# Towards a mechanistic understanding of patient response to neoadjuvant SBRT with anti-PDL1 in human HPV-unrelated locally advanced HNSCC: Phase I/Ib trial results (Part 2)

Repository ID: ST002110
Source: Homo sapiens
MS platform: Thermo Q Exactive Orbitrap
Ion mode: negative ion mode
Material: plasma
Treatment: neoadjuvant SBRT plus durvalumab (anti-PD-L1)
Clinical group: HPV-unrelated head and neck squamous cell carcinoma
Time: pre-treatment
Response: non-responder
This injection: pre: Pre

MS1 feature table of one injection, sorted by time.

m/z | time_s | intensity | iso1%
95.979 | 55 | 9.2e3 | -
144.055 | 55 | 8.3e3 | -
94.970 | 57 | 7.6e3 | -
694.766 | 57 | 8.8e4 | -
126.785 | 57 | 1.7e4 | -
131.035 | 57 | 1.6e4 | -
690.702 | 57 | 1.2e4 | -
168.998 | 57 | 1.2e4 | -
153.029 | 57 | 1.2e4 | -
123.030 | 57 | 9.8e3 | -
290.945 | 57 | 9.1e3 | -
98.043 | 57 | 8.4e3 | -
216.853 | 57 | 7.5e3 | -
670.721 | 58 | 1.8e5 | 14
91.029 | 58 | 1.6e5 | -
253.809 | 58 | 1.4e5 | -
162.892 | 58 | 8.1e4 | -
826.772 | 58 | 5.0e4 | -
462.842 | 58 | 4.8e4 | -
164.894 | 58 | 3.7e4 | -
131.070 | 58 | 3.4e4 | -
166.896 | 58 | 3.4e4 | -
748.737 | 58 | 2.9e4 | -
652.742 | 58 | 2.5e4 | -
261.942 | 58 | 2.5e4 | -
202.949 | 58 | 2.2e4 | -
752.682 | 58 | 2.0e4 | -
804.789 | 58 | 1.8e4 | -
127.022 | 58 | 1.7e4 | -
210.900 | 58 | 1.3e4 | -
184.863 | 58 | 1.3e4 | -
246.977 | 58 | 1.3e4 | -
203.947 | 58 | 1.2e4 | -
155.070 | 58 | 1.2e4 | -
196.910 | 58 | 1.2e4 | -
792.826 | 58 | 1.2e4 | -
121.003 | 58 | 1.1e4 | -
156.066 | 58 | 1.0e4 | -
148.014 | 58 | 6.4e3 | -
118.003 | 58 | 2.5e4 | -
159.014 | 58 | 2.2e4 | -
313.826 | 58 | 1.8e4 | -
248.934 | 58 | 1.7e4 | -
200.836 | 58 | 1.5e4 | -
107.995 | 58 | 1.5e4 | -
192.926 | 58 | 1.4e4 | -
132.029 | 58 | 1.3e4 | -
289.937 | 58 | 1.3e4 | -
135.055 | 58 | 1.2e4 | -
74.992 | 58 | 1.2e4 | -
210.887 | 58 | 9.9e3 | -
114.029 | 58 | 9.8e3 | -
171.019 | 58 | 9.0e3 | -
145.014 | 58 | 8.5e3 | -
119.060 | 58 | 8.1e3 | -
90.008 | 58 | 7.5e4 | -
99.990 | 58 | 5.3e4 | -
66.008 | 58 | 5.2e4 | -
80.000 | 58 | 4.5e4 | -
120.019 | 58 | 4.1e4 | -
94.003 | 58 | 2.9e4 | -
107.011 | 58 | 2.0e4 | -
117.003 | 58 | 1.6e4 | -
83.000 | 58 | 1.5e4 | -
112.003 | 58 | 1.5e4 | -
117.019 | 58 | 1.3e4 | -
136.039 | 58 | 7.9e3 | -
91.029 | 59 | 1.6e5 | -
102.987 | 59 | 2.5e4 | -
173.081 | 59 | 1.0e4 | -
155.107 | 59 | 8.9e3 | -
296.953 | 59 | 8.2e3 | -
720.729 | 59 | 1.1e4 | -
724.775 | 59 | 9.8e3 | -
109.998 | 59 | 8.2e3 | -
74.023 | 60 | 9.7e4 | -
173.986 | 60 | 4.3e4 | -
288.778 | 60 | 1.7e4 | -
147.030 | 60 | 1.7e4 | -
76.002 | 60 | 1.2e4 | -
162.030 | 60 | 9.5e3 | -
206.871 | 60 | 8.3e3 | -
201.025 | 60 | 6.0e4 | -
860.709 | 60 | 1.4e4 | -
794.729 | 60 | 1.0e4 | -
862.705 | 60 | 9.3e3 | -
187.061 | 60 | 7.2e3 | -
97.003 | 61 | 6.0e4 | -
636.759 | 61 | 1.9e4 | -
668.720 | 61 | 1.6e4 | -
718.699 | 61 | 1.6e4 | -
164.038 | 61 | 6.0e4 | -
650.710 | 61 | 4.8e4 | -
330.959 | 61 | 1.6e4 | -
842.737 | 61 | 1.5e4 | -
758.691 | 61 | 1.3e4 | -
292.773 | 61 | 1.0e4 | -
754.773 | 61 | 8.5e3 | -
502.861 | 62 | 1.6e5 | -
400.865 | 62 | 1.6e5 | -
